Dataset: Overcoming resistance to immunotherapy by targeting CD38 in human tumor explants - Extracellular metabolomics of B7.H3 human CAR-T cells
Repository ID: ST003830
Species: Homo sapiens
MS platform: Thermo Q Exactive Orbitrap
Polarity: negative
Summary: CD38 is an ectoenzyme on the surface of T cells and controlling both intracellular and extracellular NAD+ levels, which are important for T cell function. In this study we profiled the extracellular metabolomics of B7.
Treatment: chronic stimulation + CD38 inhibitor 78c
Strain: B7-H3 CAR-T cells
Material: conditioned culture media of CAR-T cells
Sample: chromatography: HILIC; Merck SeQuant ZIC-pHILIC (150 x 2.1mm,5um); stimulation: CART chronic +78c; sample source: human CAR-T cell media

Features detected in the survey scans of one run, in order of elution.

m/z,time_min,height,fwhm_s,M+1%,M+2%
131.086,14.05,3.2e5,16,-,-
383.192,14.05,2.9e5,21,42,-
173.044,14.07,4.5e5,21,-,-
131.078,14.07,3.6e5,13,-,-
213.084,14.07,3.2e5,29,-,-
209.080,14.07,3.2e5,17,-,-
173.131,14.07,2.4e5,6,-,-
183.112,14.09,2.7e6,20,-,-
178.059,14.09,1.3e6,37,-,-
173.116,14.09,4.7e5,18,-,-
138.093,14.09,4.1e5,21,-,-
173.163,14.09,3.4e5,17,-,-
173.079,14.09,2.9e5,12,-,-
173.089,14.09,2.7e5,9,-,-
357.224,14.09,2.6e5,15,-,-
531.334,14.11,3.9e5,18,-,-
96.969,14.13,1.7e6,95,-,-
619.305,14.13,6.4e5,21,26,-
271.080,14.13,5.1e5,23,-,-
347.069,14.13,4.1e5,32,18,-
445.192,14.13,3.6e5,28,-,-
133.014,14.13,3.3e5,5,-,-
175.111,14.13,2.6e5,15,-,-
164.056,14.15,4.1e5,39,-,-
94.993,14.17,2.9e5,9,-,-
88.040,14.17,2.7e5,198,-,-
131.078,14.17,2.5e5,6,-,-
95.980,14.21,1.0e6,112,-,-
155.947,14.26,3.1e5,41,-,-
391.179,14.30,5.0e5,16,15,-
116.928,14.32,1.3e6,7,-,-
174.954,14.32,8.0e5,30,-,-
91.040,14.32,4.6e5,200,-,-
232.924,14.34,1.9e6,186,-,-
173.957,14.34,1.1e6,29,14,5
96.977,14.34,6.0e5,187,-,-
235.078,14.34,5.5e5,22,8,-
233.924,14.34,3.1e5,62,-,-
313.930,14.40,4.1e5,14,-,-
235.953,14.40,3.9e5,18,-,-
301.050,14.40,2.7e5,21,-,-
232.975,14.44,3.2e5,14,-,-
208.934,14.48,7.4e5,165,-,-
210.931,14.48,3.1e5,163,-,-
187.120,14.50,1.1e6,19,8,-
347.025,14.52,1.5e6,14,13,4
292.891,14.52,4.5e5,161,-,-
286.911,14.52,3.6e5,170,-,-
191.019,14.54,2.3e6,126,-,-
272.991,14.54,3.6e5,18,-,-
116.983,14.58,3.0e5,65,-,-
467.140,14.59,2.7e5,153,-,-
333.046,14.63,3.0e5,39,-,-
258.920,14.67,7.6e5,177,-,-
192.911,14.71,8.2e5,47,-,-
350.860,14.73,1.2e6,82,28,-
435.044,14.73,9.7e5,13,14,-
196.903,14.73,6.8e5,41,-,-
428.837,14.73,2.5e5,85,-,-
195.905,14.75,2.6e6,50,9,3
116.928,14.75,2.1e6,41,-,-
274.880,14.77,4.9e5,64,-,-
273.882,14.79,1.2e6,61,-,-
101.024,14.85,2.0e6,13,-,-
270.888,14.85,3.3e5,51,-,-
242.961,14.85,3.1e5,304,-,-
149.009,14.87,5.3e5,13,-,-
197.957,14.87,2.5e5,305,-,-
101.024,14.99,2.0e6,9,-,-
198.954,14.99,9.5e5,307,-,-
276.931,14.99,4.2e5,181,-,-
114.933,15.03,9.6e5,11,-,-
298.913,15.03,3.9e5,167,-,-
310.901,15.16,4.8e5,166,-,-
490.077,15.30,4.3e5,14,24,-
406.902,15.34,1.1e6,129,-,-
244.534,15.34,8.3e5,15,22,-
184.000,15.34,4.1e5,14,-,-
96.969,15.40,9.6e5,15,-,-
135.945,15.40,7.7e5,129,-,-
336.898,15.40,7.4e5,118,27,-
484.879,15.40,4.8e5,121,-,-
252.924,15.40,3.4e5,72,-,-
474.842,15.40,3.3e5,91,37,26
396.865,15.40,2.9e5,95,32,-
414.875,15.40,2.4e5,94,34,-
238.891,15.42,1.4e6,20,-,-
260.873,15.42,2.8e5,20,-,-
137.940,15.44,3.0e5,114,-,-
288.949,15.44,2.7e5,123,-,-
407.901,15.54,2.5e5,125,-,-
135.030,15.66,1.6e6,5,-,-
146.046,15.66,4.9e5,5,-,-
174.946,15.66,4.0e5,78,-,-
132.030,15.66,3.5e5,5,-,-
372.970,15.66,2.9e5,89,-,-
175.024,15.66,2.9e5,5,-,-
234.913,15.66,2.7e5,63,-,-
170.997,15.84,3.4e5,169,-,-
411.089,15.99,2.6e5,149,-,-
100.985,16.01,8.6e5,123,-,-
96.969,16.03,8.8e5,18,-,-
94.993,16.03,4.4e5,9,-,-
94.993,16.09,5.1e5,17,-,-
101.024,16.21,1.7e6,86,-,-
96.969,16.21,8.8e5,15,-,-
128.035,16.23,1.8e6,8,-,-
130.087,16.23,7.8e5,15,-,-
320.895,16.23,2.7e5,172,-,-
121.029,16.29,4.2e5,264,-,-
89.024,16.31,2.5e6,6,-,-
128.035,16.33,1.8e6,78,-,-
96.969,16.39,8.0e5,13,-,-
328.925,16.47,4.9e5,174,-,-
270.007,16.55,4.5e5,19,13,-
165.019,16.59,5.5e5,134,-,-
130.087,16.65,8.2e5,19,-,-
95.980,16.77,6.5e5,7,-,-
94.993,16.79,5.6e5,6,-,-
94.993,16.88,5.4e5,6,-,-
89.024,16.94,2.4e6,40,-,-
96.969,16.94,7.2e5,37,-,-
95.980,16.94,6.4e5,5,-,-
250.947,16.94,3.4e5,178,-,-
100.985,16.96,1.2e6,52,-,-
94.993,16.96,5.7e5,5,-,-
130.087,17.02,7.7e5,18,-,-
94.993,17.08,5.7e5,12,-,-
235.953,17.08,2.8e5,38,-,-
154.959,17.10,2.6e5,178,-,-
313.930,17.14,3.9e5,35,-,-
172.970,17.22,3.9e5,178,-,-
94.993,17.28,6.1e5,18,-,-
130.087,17.42,8.8e5,13,-,-
120.972,17.42,2.8e5,107,-,-
200.957,17.44,3.3e5,8,-,-
310.877,17.46,3.4e5,9,-,-
204.913,17.46,2.6e5,65,-,-
244.905,17.48,3.6e5,56,-,-
306.921,17.50,3.7e5,10,-,-
372.892,17.52,3.6e5,8,-,-
640.782,17.52,2.8e5,10,-,-
266.928,17.53,3.6e5,15,-,-
229.024,17.55,3.5e5,5,-,-
614.300,17.57,5.3e5,7,-,-
643.797,17.61,9.5e5,11,-,-
634.296,17.61,6.8e5,19,-,-
82.974,17.61,6.4e5,11,-,-
360.892,17.61,5.5e5,10,-,-
220.918,17.61,4.6e5,9,-,-
188.930,17.61,4.6e5,10,-,-
833.743,17.63,1.0e6,17,-,-
354.891,17.63,8.8e5,22,-,-
813.736,17.65,2.4e6,17,-,-
979.344,17.65,1.7e6,22,-,-
825.395,17.65,1.7e6,19,-,-
228.941,17.65,1.5e6,34,-,-
590.813,17.65,1.2e6,23,-,-
855.727,17.65,1.2e6,18,-,-
268.938,17.65,9.7e5,29,-,-
167.960,17.65,9.5e5,33,-,-
402.883,17.65,9.3e5,26,-,-
96.977,17.65,6.6e5,107,-,-
386.880,17.65,5.8e5,11,-,-
83.725,17.65,4.8e5,24,-,-
540.818,17.65,4.5e5,29,-,-
378.902,17.65,4.4e5,13,-,-
507.332,17.65,3.9e5,8,-,-
91.740,17.65,3.8e5,31,-,-
168.973,17.65,3.8e5,13,-,-
228.919,17.67,1.7e6,14,-,-
294.920,17.67,1.7e6,29,-,-
296.918,17.67,1.5e6,30,-,-
311.929,17.67,1.4e6,16,-,-
384.875,17.67,1.3e6,17,-,-
782.077,17.67,1.2e6,13,-,-
697.107,17.67,1.1e6,13,-,-
352.861,17.67,1.1e6,23,-,-
720.766,17.67,9.4e5,11,-,-
810.073,17.67,8.1e5,17,-,-
687.280,17.67,8.1e5,22,-,-
780.760,17.67,7.8e5,9,-,-
392.854,17.67,7.4e5,24,-,-
468.854,17.67,7.3e5,22,-,-
315.901,17.67,6.8e5,17,-,-
866.060,17.67,5.8e5,9,-,-
82.085,17.67,5.5e5,25,-,-
87.972,17.67,5.3e5,23,-,-
331.893,17.67,5.3e5,13,-,-
295.404,17.69,2.6e6,19,-,-
580.311,17.69,2.5e6,24,78,-
296.907,17.69,2.5e6,29,-,-
303.908,17.69,2.3e6,10,-,-
860.384,17.69,2.2e6,18,-,-
228.943,17.69,2.0e6,26,-,-
648.118,17.69,2.0e6,15,-,-
400.895,17.69,1.9e6,27,-,-
190.954,17.69,1.9e6,32,-,-
334.916,17.69,1.8e6,29,-,-
768.084,17.69,1.5e6,16,-,-
874.049,17.69,1.3e6,22,-,-
527.328,17.69,1.3e6,16,67,-
972.683,17.69,1.2e6,15,-,-
205.965,17.69,1.1e6,22,-,-
180.926,17.69,1.0e6,23,-,-
314.918,17.69,9.7e5,26,-,-
858.730,17.69,8.9e5,17,-,-
85.752,17.69,7.2e5,24,-,-
586.816,17.69,6.2e5,24,-,-
182.988,17.69,4.9e5,10,-,-
601.804,17.71,2.4e6,15,-,-
508.834,17.71,2.3e6,23,-,-
749.763,17.71,2.0e6,17,-,-
789.740,17.71,2.0e6,18,-,-
931.358,17.71,1.5e6,17,230,-
420.863,17.71,1.4e6,21,-,-
951.190,17.71,1.4e6,22,-,-
378.885,17.71,1.4e6,27,-,-
256.926,17.71,1.4e6,33,-,-
790.074,17.71,1.3e6,19,-,-
838.727,17.71,1.3e6,19,-,-
294.886,17.71,1.2e6,30,-,-
774.751,17.71,1.2e6,8,-,-
917.701,17.71,1.0e6,18,-,-
103.413,17.71,1.0e6,19,-,-
817.734,17.71,8.8e5,14,-,-
102.990,17.71,8.4e5,25,-,-
867.721,17.71,7.8e5,7,-,-
103.411,17.71,7.7e5,24,-,-
886.725,17.71,7.3e5,14,-,-
449.859,17.71,5.7e5,7,-,-
85.751,17.71,5.4e5,25,-,-
97.526,17.71,4.4e5,16,-,-
732.427,17.73,2.2e6,17,-,-
683.775,17.73,2.0e6,18,-,-
156.955,17.73,1.9e6,23,-,-
189.942,17.73,1.8e6,34,-,-
838.394,17.73,1.8e6,17,-,-
873.714,17.73,1.8e6,14,-,-
271.937,17.73,1.7e6,13,-,-
966.012,17.73,1.7e6,21,-,-
984.174,17.73,1.6e6,9,72,-
270.941,17.73,1.5e6,25,-,-
692.783,17.73,1.5e6,22,-,-
803.404,17.73,1.3e6,13,-,-
310.934,17.73,1.2e6,27,-,-
845.395,17.73,1.2e6,17,204,-
655.290,17.73,1.1e6,13,-,-
356.903,17.73,1.0e6,23,-,-
162.950,17.73,9.0e5,32,-,-
705.772,17.73,8.7e5,17,-,-
82.975,17.73,8.7e5,30,-,-
185.971,17.73,8.4e5,27,-,-
377.901,17.73,8.0e5,9,-,-
246.897,17.73,7.2e5,26,-,-
70.311,17.73,7.1e5,24,-,-
773.249,17.73,5.6e5,15,-,-
206.944,17.73,5.6e5,11,-,-
898.207,17.74,2.5e6,21,77,-
454.350,17.74,1.7e6,15,43,-
661.448,17.74,1.7e6,18,-,-
719.096,17.74,1.7e6,22,-,-
909.035,17.74,1.5e6,14,-,-
754.753,17.74,1.4e6,18,-,-
183.983,17.74,1.3e6,21,-,-
73.978,17.74,1.1e6,22,-,-
919.699,17.74,1.1e6,21,-,-
286.890,17.74,8.9e5,24,-,-
73.977,17.74,8.8e5,22,-,-
82.087,17.74,8.2e5,19,-,-
944.692,17.74,8.0e5,16,-,-
101.989,17.74,8.0e5,34,-,-
914.198,17.74,7.3e5,8,-,-
93.861,17.74,5.2e5,21,-,-
878.211,17.76,2.6e6,22,-,-
825.060,17.76,2.4e6,17,-,-
895.704,17.76,2.2e6,16,-,-
313.917,17.76,1.7e6,24,-,-
91.639,17.76,1.6e6,23,-,-
389.876,17.76,1.5e6,24,-,-
91.637,17.76,1.4e6,22,-,-
79.865,17.76,1.3e6,22,-,-
100.001,17.76,1.2e6,22,-,-
76.200,17.76,1.1e6,21,-,-
315.401,17.76,1.1e6,22,-,-
880.715,17.76,1.0e6,11,-,-
888.041,17.76,8.9e5,18,-,-
70.313,17.76,8.7e5,25,-,-
76.198,17.76,7.7e5,23,-,-
667.282,17.76,7.7e5,19,-,-
826.230,17.76,7.3e5,15,-,-
165.973,17.76,7.0e5,23,-,-
87.974,17.76,6.0e5,22,-,-
830.737,17.76,5.8e5,11,-,-
185.975,17.76,5.4e5,31,-,-
242.944,17.76,5.2e5,13,-,-
186.972,17.76,5.0e5,31,-,-
99.747,17.76,3.7e5,13,-,-
97.524,17.76,3.6e5,17,-,-
134.973,17.78,2.0e6,33,-,-
803.071,17.78,2.0e6,19,-,-
931.192,17.78,1.8e6,19,-,-
124.001,17.78,1.5e6,39,-,-
944.358,17.78,1.5e6,15,-,-
362.890,17.78,1.3e6,23,-,-
171.960,17.78,1.3e6,26,-,-
909.369,17.78,1.2e6,11,82,-
188.956,17.78,1.0e6,32,-,-
369.385,17.78,1.0e6,11,-,-
161.976,17.78,9.8e5,17,-,-
376.887,17.78,9.0e5,5,-,-
966.348,17.78,8.6e5,19,107,-
416.898,17.78,8.2e5,32,-,-
811.737,17.78,8.2e5,14,-,-
940.693,17.78,5.2e5,10,-,-
100.218,17.78,5.0e5,26,-,-
400.839,17.80,1.8e6,29,-,-
817.398,17.80,1.7e6,11,-,-
719.430,17.80,1.6e6,18,-,-
932.694,17.80,1.6e6,22,-,-
334.874,17.80,1.6e6,30,-,-
323.904,17.80,1.5e6,17,-,-
343.896,17.80,1.3e6,22,-,-
376.906,17.80,1.3e6,26,-,-
860.718,17.80,1.2e6,19,-,-
732.761,17.80,1.0e6,22,-,-
923.363,17.80,9.8e5,11,-,-
228.946,17.80,9.2e5,29,-,-
237.931,17.80,7.5e5,22,-,-
653.793,17.80,6.6e5,26,-,-
434.854,17.80,5.9e5,14,-,-
93.859,17.80,4.8e5,19,-,-
211.952,17.80,4.5e5,19,-,-
277.924,17.82,1.9e6,25,-,-
754.418,17.82,1.7e6,21,-,-
207.953,17.82,6.4e5,9,-,-
489.852,17.82,6.1e5,16,-,-
646.787,17.82,6.1e5,25,-,-
548.827,17.84,1.7e6,25,-,-
387.878,17.84,1.4e6,14,-,-
684.108,17.84,1.4e6,8,-,-
190.943,17.84,1.3e6,30,-,-
896.038,17.84,1.2e6,17,-,-
482.870,17.84,6.4e5,23,-,-
123.970,17.86,1.0e6,5,-,-
697.440,17.86,6.2e5,7,-,-
254.927,17.86,6.0e5,30,-,-
547.324,17.86,5.7e5,21,-,-
162.954,17.88,1.8e6,24,-,-
931.024,17.88,1.2e6,13,-,-
124.971,17.88,6.6e5,27,-,-
334.868,17.88,5.8e5,19,-,-
349.389,17.88,5.3e5,9,-,-
162.967,17.90,2.4e6,33,-,-
204.970,17.90,1.3e6,28,-,-
335.397,17.90,1.3e6,26,-,-
228.839,17.90,4.7e5,9,-,-
100.989,17.90,4.6e5,17,-,-
208.953,17.90,4.5e5,8,-,-
180.970,17.92,4.1e5,13,-,-
228.956,17.92,3.7e5,9,-,-
484.866,17.92,3.1e5,11,-,-
688.765,17.94,6.3e5,8,-,-
162.904,17.94,4.9e5,30,-,-
747.744,17.94,4.8e5,10,-,-
162.982,17.94,2.9e5,10,-,-
759.409,17.95,6.4e5,8,-,-
737.417,17.95,6.3e5,6,-,-
163.016,17.95,3.7e5,6,-,-
821.722,17.95,3.6e5,8,-,-
554.811,17.95,3.3e5,10,-,-
852.715,17.97,1.3e6,15,-,-
885.696,17.97,1.2e6,8,-,-
958.676,17.97,8.0e5,8,-,-
232.924,17.97,7.7e5,17,-,-
843.384,17.97,7.2e5,3,-,-
724.087,17.97,6.1e5,8,-,-
150.962,17.97,2.9e5,11,-,-
587.796,17.99,2.5e6,8,-,-
461.836,17.99,2.0e6,8,-,-
832.712,17.99,1.8e6,7,-,-
779.732,17.99,1.8e6,9,-,-
799.727,17.99,1.7e6,8,-,-
534.813,17.99,1.1e6,9,-,-
356.373,17.99,1.1e6,9,-,-
905.691,17.99,1.0e6,6,-,-
727.250,17.99,7.2e5,5,-,-
938.676,17.99,6.5e5,7,-,-
674.269,17.99,6.3e5,6,115,-
662.774,17.99,5.9e5,9,-,-
794.731,17.99,5.4e5,10,-,-
609.792,17.99,4.2e5,5,-,-
986.658,17.99,2.7e5,5,-,-
681.754,18.01,2.3e6,7,20,-
342.882,18.01,1.3e6,10,-,-
409.356,18.01,1.2e6,9,-,-
787.718,18.01,9.6e5,7,-,-
621.285,18.01,7.2e5,7,102,-
924.682,18.01,7.0e5,7,-,-
694.264,18.01,6.6e5,5,108,-
